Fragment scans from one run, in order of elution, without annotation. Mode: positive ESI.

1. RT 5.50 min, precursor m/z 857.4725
peak_mz = { 86.096,183.149,185.129,211.145,228.171,230.113,283.140,299.171,311.136,325.188,331.161,339.203,349.172,396.224,440.252,481.315,559.309,857.472 };
rel_int = { 8,21,9,10,4,5,3,26,9,13,10,25,7,14,4,5,7,100 };

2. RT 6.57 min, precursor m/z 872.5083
peak_mz = { 72.081,159.113,169.134,187.108,197.129,201.124,268.166,282.182,286.176,300.191,351.203,355.198,369.214,373.207,387.224,450.273,468.284,872.506 };
rel_int = { 6,4,25,11,34,4,33,4,4,3,10,18,17,8,41,4,4,100 };

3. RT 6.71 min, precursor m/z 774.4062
peak_mz = { 70.065,143.118,171.112,187.108,207.097,240.135,258.144,299.171,328.164,398.239,774.405 };
rel_int = { 5,19,15,5,16,5,7,6,5,6,100 };

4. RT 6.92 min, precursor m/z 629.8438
peak_mz = { 70.065,143.118,159.113,171.113,187.108,221.128,233.149,249.123,263.139,339.204,380.216,472.239,497.319,525.315,628.333,629.842 };
rel_int = { 16,46,11,25,5,19,3,13,44,3,2,3,7,4,10,100 };

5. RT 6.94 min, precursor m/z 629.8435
peak_mz = { 72.081,143.118,159.112,171.113,187.107,221.129,233.151,249.124,263.139,497.320,628.334,629.841 };
rel_int = { 16,51,12,22,6,26,5,16,44,6,15,100 };

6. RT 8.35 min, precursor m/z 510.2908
peak_mz = { 70.065,86.097,96.044,112.087,136.039,156.175,181.061,209.055,273.218,412.292,483.274,501.283,510.289 };
rel_int = { 4,3,9,8,21,15,9,5,8,6,100,12,20 };

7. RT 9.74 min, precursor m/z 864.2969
peak_mz = { 72.081,131.049,208.960,210.958,214.119,229.094,246.145,303.003,305.000,329.147,343.162,360.188,404.050,459.256,845.275,847.274,862.299,864.297 };
rel_int = { 8,44,100,90,21,13,22,19,18,15,6,19,7,88,6,7,22,28 };

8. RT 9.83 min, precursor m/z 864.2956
peak_mz = { 72.080,131.049,184.960,208.960,210.958,214.119,229.094,246.145,303.002,305.001,326.136,329.146,360.189,404.050,459.256,845.276,862.298,864.296 };
rel_int = { 9,38,6,100,96,22,14,19,21,21,8,17,17,8,85,7,28,33 };

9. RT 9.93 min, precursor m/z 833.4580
peak_mz = { 100.038,131.049,164.034,210.958,229.159,279.173,321.252,392.222,420.219,445.241,511.280 };
rel_int = { 3,7,4,17,6,6,6,6,9,12,100 };

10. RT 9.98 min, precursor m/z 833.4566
peak_mz = { 72.081,131.049,166.087,197.082,208.959,210.957,214.118,229.159,253.158,279.175,295.204,321.184,420.216,438.226,445.239,475.259,493.269,511.279 };
rel_int = { 2,6,5,3,11,17,3,5,4,4,4,4,8,7,13,8,10,100 };

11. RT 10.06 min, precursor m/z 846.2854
peak_mz = { 72.081,131.049,208.960,210.958,214.119,229.093,246.145,303.001,305.000,329.146,360.187,457.112,459.256,460.259,827.260,829.258,844.286,846.286 };
rel_int = { 7,38,100,85,18,9,12,12,11,8,9,8,90,22,9,8,28,36 };

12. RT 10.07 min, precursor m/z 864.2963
peak_mz = { 72.080,131.049,197.093,208.959,210.958,212.067,214.118,229.094,246.145,303.001,305.000,329.145,360.188,404.049,459.256,845.275,862.297,864.296 };
rel_int = { 11,43,7,100,79,8,22,16,23,20,17,17,19,7,72,7,29,34 };

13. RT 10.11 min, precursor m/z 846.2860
peak_mz = { 131.049,208.960,210.957,214.119,224.083,229.093,246.145,303.001,305.000,329.146,360.189,457.113,459.256,460.259,827.259,829.259,844.286,846.285 };
rel_int = { 39,100,87,18,8,10,11,12,10,8,9,10,97,23,9,10,30,32 };

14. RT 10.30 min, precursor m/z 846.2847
peak_mz = { 131.049,196.088,208.959,210.957,214.119,229.093,246.145,303.001,304.999,329.146,360.187,457.112,459.255,460.258,827.260,829.259,844.286,846.285 };
rel_int = { 33,7,85,78,17,9,11,11,9,9,8,10,100,23,8,7,26,29 };

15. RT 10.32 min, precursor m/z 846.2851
peak_mz = { 72.080,131.049,208.959,210.957,214.118,229.093,246.144,303.002,304.999,329.146,360.187,457.112,459.256,460.258,827.260,829.257,844.286,846.284 };
rel_int = { 7,32,85,79,15,9,12,10,9,9,8,9,100,24,8,8,25,30 };

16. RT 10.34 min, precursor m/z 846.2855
peak_mz = { 72.081,131.049,196.088,208.960,210.958,211.961,214.119,229.094,246.145,303.002,305.000,329.146,360.188,457.113,459.257,460.259,844.287,846.286 };
rel_int = { 9,41,8,100,98,8,18,11,13,12,12,11,8,13,93,22,24,26 };

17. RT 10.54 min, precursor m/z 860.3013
peak_mz = { 86.096,131.049,200.141,208.960,210.958,211.961,228.135,246.145,303.001,304.999,343.162,360.189,471.129,473.272,841.276,843.274,858.301,860.302 };
rel_int = { 18,44,8,95,90,9,20,15,9,10,15,10,10,100,11,10,33,33 };

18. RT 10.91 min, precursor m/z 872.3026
peak_mz = { 107.049,131.049,157.064,184.959,214.118,229.117,234.975,236.973,246.145,250.099,251.102,329.017,331.014,459.255,853.275,855.274,870.302,872.301 };
rel_int = { 17,64,13,10,17,8,38,35,13,54,10,33,27,100,8,8,31,37 };

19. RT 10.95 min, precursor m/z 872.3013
peak_mz = { 107.049,131.049,157.064,184.959,186.957,214.118,229.092,234.975,236.973,246.145,250.098,251.102,329.017,331.015,459.255,853.275,870.302,872.301 };
rel_int = { 14,62,13,10,8,15,9,38,32,12,53,10,30,26,100,8,28,34 };

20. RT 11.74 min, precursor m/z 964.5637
peak_mz = { 229.159,282.279,311.259,420.217,454.292,475.259,493.271,511.280 };
rel_int = { 4,100,9,8,26,9,15,64 };

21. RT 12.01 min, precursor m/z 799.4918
peak_mz = { 139.086,147.116,165.066,183.077,194.081,213.164,229.159,273.188,275.103,279.174,293.189,305.214,352.228,459.263,477.273,495.285 };
rel_int = { 5,6,5,7,3,5,8,20,8,5,3,27,4,5,20,100 };

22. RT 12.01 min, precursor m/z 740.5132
peak_mz = { 182.081,273.188,305.214,418.295,436.305,440.276 };
rel_int = { 7,31,46,100,74,4 };

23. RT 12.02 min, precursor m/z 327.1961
peak_mz = { 74.060,95.086,268.263,327.195 };
rel_int = { 3,3,32,100 };

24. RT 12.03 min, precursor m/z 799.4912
peak_mz = { 109.102,139.086,147.117,165.065,183.076,194.080,213.163,229.159,273.188,275.102,279.173,293.113,305.214,352.227,477.274,495.284 };
rel_int = { 2,3,5,6,6,2,5,8,18,9,3,3,26,4,18,100 };

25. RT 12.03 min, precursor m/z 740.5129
peak_mz = { 182.081,273.188,305.214,372.289,418.295,436.305,440.277 };
rel_int = { 7,32,45,5,100,75,4 };

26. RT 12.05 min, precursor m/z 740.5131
peak_mz = { 182.081,273.187,305.214,372.289,418.294,436.304,440.276 };
rel_int = { 8,36,46,5,100,73,6 };

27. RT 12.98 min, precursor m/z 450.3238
peak_mz = { 128.070,142.086,432.311,450.323 };
rel_int = { 100,4,14,12 };

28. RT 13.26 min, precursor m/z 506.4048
peak_mz = { 104.107,132.102,136.061,506.405 };
rel_int = { 100,20,4,61 };

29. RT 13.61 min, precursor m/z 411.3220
peak_mz = { 80.049,322.274,411.321 };
rel_int = { 5,100,42 };

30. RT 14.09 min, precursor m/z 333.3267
peak_mz = { 151.124,165.138,333.327 };
rel_int = { 11,5,100 };

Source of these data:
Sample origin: Pseudoalteromonas
Mass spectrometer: impact II
Preparation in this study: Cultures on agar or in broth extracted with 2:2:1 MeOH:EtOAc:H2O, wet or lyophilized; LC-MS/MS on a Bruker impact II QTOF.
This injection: strain: Of7-H1; extract: Wet; medium: agar
Title: Bacterial Isolates from Scleractinia Coral
